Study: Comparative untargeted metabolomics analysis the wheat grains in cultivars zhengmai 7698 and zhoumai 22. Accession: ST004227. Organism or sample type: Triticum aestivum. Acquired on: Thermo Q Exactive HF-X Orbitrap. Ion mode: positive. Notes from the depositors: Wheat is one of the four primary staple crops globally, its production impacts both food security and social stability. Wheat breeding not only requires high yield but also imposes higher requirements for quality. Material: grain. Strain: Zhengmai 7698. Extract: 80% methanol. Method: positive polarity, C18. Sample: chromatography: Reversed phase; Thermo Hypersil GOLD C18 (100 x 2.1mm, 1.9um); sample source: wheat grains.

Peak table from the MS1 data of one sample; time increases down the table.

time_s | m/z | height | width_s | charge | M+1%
629 | 597.4337 | 4.1e6 | 3 | - | -
629 | 151.0052 | 3.4e6 | 42 | - | -
630 | 379.3181 | 2.2e7 | 5 | 1 | 25
630 | 455.3338 | 1.6e7 | 6 | 1 | 24
630 | 424.8969 | 6.3e6 | 8 | - | -
630 | 401.3003 | 5.3e6 | 5 | - | -
630 | 585.4488 | 5.2e6 | 12 | 1 | 53
630 | 413.3010 | 4.3e6 | 10 | - | -
630 | 301.1796 | 3.4e6 | 5 | - | -
630 | 786.5044 | 1.5e7 | 15 | 1 | 56
630 | 732.6258 | 1.3e7 | 5 | 1 | 57
630 | 599.4642 | 8.7e6 | 7 | 1 | 44
630 | 221.6204 | 5.1e6 | 8 | - | -
630 | 995.5906 | 4.9e6 | 8 | 1 | 53
630 | 435.2868 | 3.6e6 | 3 | - | -
631 | 566.8881 | 7.3e6 | 8 | - | -
631 | 702.8634 | 5.0e6 | 7 | - | -
631 | 416.3216 | 4.8e6 | 6 | - | -
631 | 356.9097 | 3.8e6 | 9 | - | -
631 | 770.8506 | 3.7e6 | 7 | - | -
631 | 677.5323 | 3.5e6 | 9 | - | -
631 | 503.4435 | 1.1e7 | 23 | 1 | 40
631 | 437.2047 | 1.1e7 | 8 | - | -
631 | 748.6205 | 7.7e6 | 5 | 1 | 46
631 | 854.4891 | 5.3e6 | 9 | 1 | 62
631 | 565.5663 | 4.4e6 | 9 | - | -
631 | 549.3766 | 4.3e6 | 12 | 1 | 49
631 | 651.5346 | 3.6e6 | 2 | - | -
631 | 922.4767 | 3.5e6 | 8 | - | -
632 | 374.2640 | 1.8e7 | 6 | 1 | 24
632 | 664.5845 | 1.7e7 | 5 | 1 | 43
632 | 400.2737 | 1.4e7 | 6 | 1 | 27
632 | 443.2685 | 9.3e6 | 6 | - | -
632 | 415.2221 | 7.2e6 | 8 | 1 | 26
632 | 322.2515 | 6.9e6 | 7 | - | -
632 | 436.2349 | 6.4e6 | 5 | - | -
632 | 634.8760 | 5.1e6 | 8 | - | -
632 | 302.1445 | 4.8e6 | 41 | - | -
633 | 405.2763 | 6.6e6 | 5 | - | -
633 | 838.8381 | 3.5e6 | 5 | - | -
